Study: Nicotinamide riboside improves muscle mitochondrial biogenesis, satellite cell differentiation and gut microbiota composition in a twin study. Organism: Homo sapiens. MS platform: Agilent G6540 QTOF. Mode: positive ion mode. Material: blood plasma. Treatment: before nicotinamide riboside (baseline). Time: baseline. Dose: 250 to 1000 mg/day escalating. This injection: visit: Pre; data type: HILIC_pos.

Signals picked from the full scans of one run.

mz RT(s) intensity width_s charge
725.309 83 7.8e2 3 1
157.133 83 5.6e2 2 -
821.989 83 4.9e2 4 1
396.163 84 2.0e3 3 -
621.273 84 1.7e3 4 1
550.325 84 1.2e3 2 2
330.227 84 1.1e3 4 -
612.252 84 8.6e2 2 -
1097.621 84 8.3e2 3 -
1081.651 84 7.2e2 2 -
534.358 84 6.9e2 4 -
1108.632 84 1.6e3 2 -
527.434 84 1.3e3 6 -
576.274 84 1.3e3 3 -
682.329 84 1.2e3 4 -
809.487 84 1.1e3 2 2
1070.159 84 1.1e3 3 1
171.150 84 1.0e3 2 -
581.241 84 6.0e2 3 -
381.338 84 5.9e2 6 -
1564.037 84 5.0e2 2 1
1068.141 85 1.7e3 3 -
807.973 85 1.6e3 2 -
574.261 85 1.5e3 3 -
583.253 85 1.5e3 2 -
548.310 85 1.5e3 2 2
547.299 85 1.4e3 4 -
619.255 85 1.4e3 2 -
1094.601 85 1.3e3 2 -
1131.583 85 1.3e3 2 1
271.165 85 6.9e2 3 -
283.174 85 4.4e2 6 -
623.440 86 1.4e3 3 -
1092.587 86 1.3e3 3 1
796.982 86 9.9e2 2 -
794.464 86 7.9e2 2 -
1279.907 86 5.4e2 4 -
1069.591 86 1.5e3 4 1
535.804 86 1.3e3 4 2
1053.624 86 9.1e2 4 2
963.643 86 9.0e2 3 1
534.798 86 6.7e2 5 -
1587.924 86 4.9e2 2 -
1277.901 86 4.2e2 6 -
1290.801 87 1.1e3 2 2
1532.984 87 9.6e2 3 1
257.114 87 5.4e2 5 -
1025.654 87 4.5e2 3 -
1036.642 87 4.1e2 4 -
1265.798 87 9.9e2 3 2
1277.796 87 9.7e2 3 2
1564.923 87 9.4e2 3 1
600.453 87 9.4e2 2 -
186.124 87 7.3e2 5 -
1525.964 87 7.3e2 3 2
1029.631 88 2.0e3 3 2
313.274 88 1.9e3 4 1
104.107 88 1.6e3 7 -
1508.987 88 1.4e3 3 1
1576.902 88 1.2e3 4 1
1539.920 88 1.0e3 2 1
554.395 88 8.2e2 4 -
318.228 88 5.0e2 5 -
1437.818 88 4.8e2 3 -
1091.597 88 4.2e2 4 -
770.464 89 2.2e3 4 -
255.146 89 1.2e3 5 -
570.352 89 1.1e3 2 -
781.960 89 1.0e3 3 2
1105.571 89 5.3e2 3 -
651.286 89 4.6e2 5 -
987.641 89 1.3e3 3 1
1011.640 89 1.2e3 3 -
808.586 89 9.9e2 9 -
506.325 89 9.2e2 4 -
163.123 89 8.3e2 5 -
476.312 89 7.6e2 3 -
230.983 89 5.6e2 4 -
540.306 89 4.7e2 9 -
585.229 90 2.1e3 4 -
516.305 90 1.9e3 4 1
586.234 90 1.7e3 4 1
506.360 90 1.3e3 4 -
532.281 90 1.2e3 3 -
1106.569 90 8.9e2 3 -
1108.578 90 4.2e2 4 -
509.342 90 1.9e3 4 -
208.133 90 1.2e3 6 -
574.316 90 9.4e2 6 -
1001.665 90 7.6e2 3 -
312.157 90 7.3e2 9 -
199.130 90 7.1e2 9 -
1127.514 90 7.0e2 4 -
785.583 90 7.0e2 7 -
384.772 90 6.1e2 3 -
583.252 90 4.2e2 2 -
492.309 91 1.7e3 5 -
227.174 91 1.3e3 6 -
1125.514 91 1.0e3 2 -
629.174 91 9.5e2 3 -
1124.502 91 7.9e2 3 -
504.305 91 7.5e2 5 -
640.315 91 6.4e2 3 -
242.221 91 5.6e2 10 -
834.604 91 4.7e2 7 -
704.572 91 4.1e2 4 -
339.345 92 1.7e3 18 1
711.102 92 1.2e3 3 1
268.155 92 9.0e2 4 -
709.102 92 8.7e2 3 -
262.253 92 6.4e2 10 -
234.221 92 6.0e2 4 -
710.206 92 4.8e2 9 -
654.186 92 4.8e2 2 -
630.184 92 2.1e3 4 1
181.084 92 1.7e3 3 -
159.027 92 1.7e3 3 -
351.263 92 7.3e2 4 -
172.098 92 6.6e2 14 -
372.272 92 6.0e2 9 -
815.006 92 5.8e2 2 -
171.149 92 5.1e2 13 -
541.452 92 4.9e2 6 -
267.170 93 9.6e2 3 -
963.640 93 7.5e2 4 1
72.080 93 6.8e2 3 -
157.133 93 6.1e2 9 -
679.511 93 5.8e2 40 -
659.516 93 4.9e2 18 -
656.191 93 4.6e2 2 -
210.163 93 4.1e2 7 -
428.336 94 1.0e3 9 -
469.392 94 9.2e2 8 -
226.180 94 8.3e2 5 -
734.090 94 5.3e2 2 1
218.904 94 4.8e2 5 -
665.461 94 4.7e2 5 -
181.169 94 4.6e2 11 -
153.140 94 4.3e2 3 -
490.290 94 2.0e3 4 1
189.073 94 1.2e3 2 -
336.315 94 9.1e2 34 -
146.060 94 8.2e2 3 -
602.152 94 7.7e2 4 -
272.234 94 6.7e2 5 -
199.126 94 6.5e2 9 -
300.200 94 6.2e2 27 -
290.283 94 5.6e2 20 -
346.132 94 4.9e2 15 -
144.081 94 4.4e2 2 -
60.080 95 1.3e3 3 -
364.139 95 5.9e2 5 -
107.069 95 5.0e2 5 -
351.327 95 5.0e2 11 -
707.488 95 4.9e2 9 -
557.195 95 6.8e2 4 -
364.143 95 6.4e2 12 -
464.283 96 1.0e3 4 1
586.235 96 7.2e2 6 -
585.476 96 5.6e2 24 -
169.132 96 5.1e2 6 -
208.136 96 4.9e2 5 -
585.226 97 6.9e2 5 -
702.541 97 6.2e2 9 -
290.160 97 5.8e2 3 -
176.144 97 4.5e2 7 -
343.993 97 5.9e2 2 -
119.089 97 4.6e2 10 -
290.106 97 4.5e2 5 -
141.959 98 1.2e3 15 -
218.077 98 6.8e2 4 -
195.148 98 5.9e2 15 -
354.339 98 5.7e2 5 -
112.050 98 1.7e3 4 -
466.296 98 5.5e2 4 -
230.982 98 4.8e2 13 -
266.107 98 4.8e2 16 -
422.346 98 4.5e2 3 -
172.956 99 1.3e3 22 -
60.055 99 8.2e2 4 -
391.284 99 7.8e2 24 -
292.154 99 7.5e2 4 -
409.371 99 7.3e2 24 -
210.160 99 6.3e2 10 -
243.205 99 4.9e2 7 -
540.366 99 4.9e2 7 -
672.528 99 4.4e2 8 -
193.142 100 6.5e2 14 -
213.195 100 6.2e2 5 -
466.331 101 1.7e3 3 -
212.144 101 1.2e3 93 -
283.174 101 6.0e2 7 -
90.935 101 5.8e2 13 -
363.313 101 4.7e2 4 -
510.359 101 4.5e2 5 -
454.372 101 5.5e2 9 -
256.267 101 4.9e2 4 -
229.197 101 4.7e2 10 -
777.695 102 7.7e2 2 -
173.081 102 6.3e2 2 -
302.197 103 1.7e3 5 -
464.313 103 8.7e2 4 -
266.222 103 7.7e2 6 -
114.089 103 6.1e2 15 -
234.221 103 5.1e2 9 -
545.340 103 4.5e2 3 -
126.110 103 4.2e2 7 -
143.118 103 1.6e3 7 -
105.954 103 1.5e3 10 -
245.150 103 1.1e3 5 -
440.277 103 1.0e3 4 -
453.397 103 1.0e3 8 -
759.578 103 8.0e2 7 -
154.073 103 7.4e2 4 -
428.384 103 5.2e2 2 -
88.076 103 4.4e2 3 -
346.223 103 4.4e2 5 -
385.348 103 4.4e2 14 -
534.317 104 6.9e2 6 -
485.360 104 6.3e2 4 -
132.065 104 6.2e2 6 -
142.090 104 5.9e2 4 -
364.141 104 5.2e2 7 -
347.313 104 5.1e2 10 -
440.379 104 4.6e2 16 -
267.130 104 4.3e2 3 -
548.272 104 4.2e2 4 -
453.340 104 4.1e2 4 -
243.183 105 1.8e3 4 2
605.387 105 6.6e2 33 -
122.054 105 5.6e2 22 -
213.144 105 5.6e2 4 -
234.098 105 4.3e2 7 -
384.347 105 1.5e3 25 -
285.298 105 1.1e3 7 -
351.330 105 8.0e2 5 -
565.566 105 7.5e2 41 1
702.531 105 5.4e2 8 -
257.224 105 5.3e2 12 -
319.284 105 4.9e2 10 -
245.193 105 4.4e2 7 -
155.129 106 8.4e2 2 -
168.122 106 8.2e2 8 -
311.314 106 1.2e3 18 -
359.121 107 5.7e2 5 -
224.128 107 4.0e2 12 -
540.366 108 1.7e3 4 1
512.335 108 1.5e3 7 1
482.323 108 1.2e3 5 1
129.102 108 8.9e2 14 -
256.175 108 5.5e2 4 -
428.379 108 5.2e2 5 -
111.092 108 4.6e2 9 -
325.199 108 4.5e2 15 -
732.549 108 4.4e2 12 -
480.306 108 1.3e3 6 -
109.076 108 6.7e2 12 -
142.096 108 6.0e2 16 -
119.088 108 4.2e2 4 -
391.287 109 7.5e2 21 -
171.149 109 6.8e2 6 -
229.200 109 5.4e2 12 -
266.113 109 5.3e2 6 -
201.104 109 5.0e2 10 -
352.322 109 4.4e2 6 -
498.346 109 5.8e2 8 -
344.230 109 5.1e2 6 -
659.511 109 4.2e2 17 -
134.117 110 1.5e3 4 -
145.985 110 6.9e2 20 -
112.049 110 4.3e2 6 -
182.985 111 1.8e3 60 -
226.082 111 1.6e3 4 -
541.449 111 6.5e2 23 -
544.336 111 6.3e2 10 -
316.322 111 5.9e2 15 -
672.522 111 5.2e2 18 -
157.170 111 6.5e2 6 -
279.166 111 6.0e2 9 -
347.316 111 5.6e2 11 -
214.181 111 5.1e2 24 -
88.076 111 4.4e2 3 -
675.676 111 4.3e2 18 -
145.134 112 9.0e2 4 -
440.383 112 5.7e2 9 -
422.346 112 4.3e2 5 -
133.062 112 4.2e2 4 -
257.221 112 5.5e2 11 -
784.576 112 4.7e2 6 -
265.115 113 1.0e3 2 -
500.273 113 6.1e2 4 -
707.493 113 5.9e2 13 -
181.170 113 5.5e2 7 -
688.520 113 5.0e2 21 -
142.124 113 4.8e2 4 -
199.083 114 2.0e3 4 -
181.133 114 7.7e2 24 -
143.154 114 7.3e2 7 -
198.074 114 6.8e2 4 -
139.049 114 6.0e2 8 -
256.264 114 5.5e2 15 -
152.100 114 5.0e2 5 -
410.347 114 4.8e2 6 -
287.172 114 4.6e2 5 -
288.228 114 4.6e2 5 -
540.366 114 2.1e3 4 1
100.050 114 9.9e2 2 -
538.539 114 6.8e2 20 -
538.351 114 6.5e2 6 -
141.101 114 5.1e2 14 -
181.072 114 4.8e2 4 -
239.149 115 8.4e2 40 -
324.998 115 7.0e2 8 -
150.126 115 6.3e2 4 -
59.060 115 5.5e2 18 -
708.502 115 4.2e2 17 -
454.372 115 4.1e2 12 -
454.292 116 1.6e3 4 1
626.301 116 8.4e2 3 1
199.133 116 7.1e2 6 -
346.132 116 6.1e2 6 -
383.396 116 4.9e2 10 -
536.334 116 9.1e2 4 -
312.158 116 7.3e2 4 -
174.954 116 6.2e2 15 -
262.253 116 5.6e2 26 -
530.322 116 5.1e2 6 -
304.155 116 5.0e2 4 -
175.080 117 5.3e2 3 -
470.393 117 5.1e2 7 -
496.420 117 2.1e3 101 -
192.105 117 2.0e3 4 -
614.484 117 1.6e3 92 -
310.164 117 1.1e3 4 -
313.154 117 7.9e2 4 -
280.238 117 7.3e2 5 -
381.341 117 6.1e2 21 -
337.320 117 4.2e2 15 -
276.196 118 1.1e3 32 -
428.384 118 6.4e2 28 -
112.039 118 5.8e2 12 -
127.086 118 4.2e2 2 -
234.096 118 4.1e2 5 -
385.350 119 6.2e2 12 -
358.093 119 6.2e2 22 -
266.221 119 6.0e2 6 -
364.138 119 5.8e2 4 -
616.187 119 5.2e2 6 -
572.457 119 4.6e2 3 -
580.210 119 4.5e2 3 -
131.162 119 4.2e2 9 -
483.409 119 1.4e3 82 -
564.247 119 6.5e2 4 -
1051.578 119 5.8e2 2 -
446.259 119 5.3e2 3 -
256.119 119 5.2e2 2 -
206.118 119 5.0e2 4 -
200.165 119 4.8e2 7 -
156.113 119 4.3e2 31 -
453.345 119 4.1e2 10 -
1027.579 120 5.7e2 2 -
111.091 120 5.2e2 8 -
245.193 120 4.0e2 6 -
359.125 120 5.9e2 19 -
391.341 120 5.8e2 24 -
548.334 120 5.1e2 2 -
601.210 120 4.6e2 2 -
352.166 121 1.8e3 4 1
226.181 121 8.0e2 16 -
174.123 121 7.9e2 4 -
1003.579 121 7.4e2 2 -
325.202 121 5.4e2 7 -
243.206 121 5.4e2 16 -
521.346 121 4.9e2 4 -
540.250 121 4.5e2 4 -
556.211 121 4.4e2 4 -
304.213 121 4.3e2 6 -
386.125 121 4.1e2 6 -
601.266 122 9.0e2 5 1
591.182 122 6.9e2 4 -
251.156 122 5.0e2 4 -
172.102 122 5.0e2 7 -
244.137 122 4.6e2 6 -
169.133 122 4.6e2 9 -
244.191 122 1.3e3 48 -
391.281 122 7.6e2 10 -
251.186 122 6.9e2 44 -
107.070 122 6.8e2 4 -
195.186 122 6.3e2 20 -
363.310 122 6.2e2 15 -
372.346 122 5.9e2 7 -
402.233 122 5.4e2 4 -
279.160 122 4.4e2 6 -
195.149 123 6.5e2 7 -
227.172 123 1.2e3 7 -
672.289 123 1.1e3 4 1
534.315 123 9.8e2 6 -
300.204 123 6.4e2 9 -
628.500 123 6.3e2 20 -
381.337 123 6.2e2 9 -
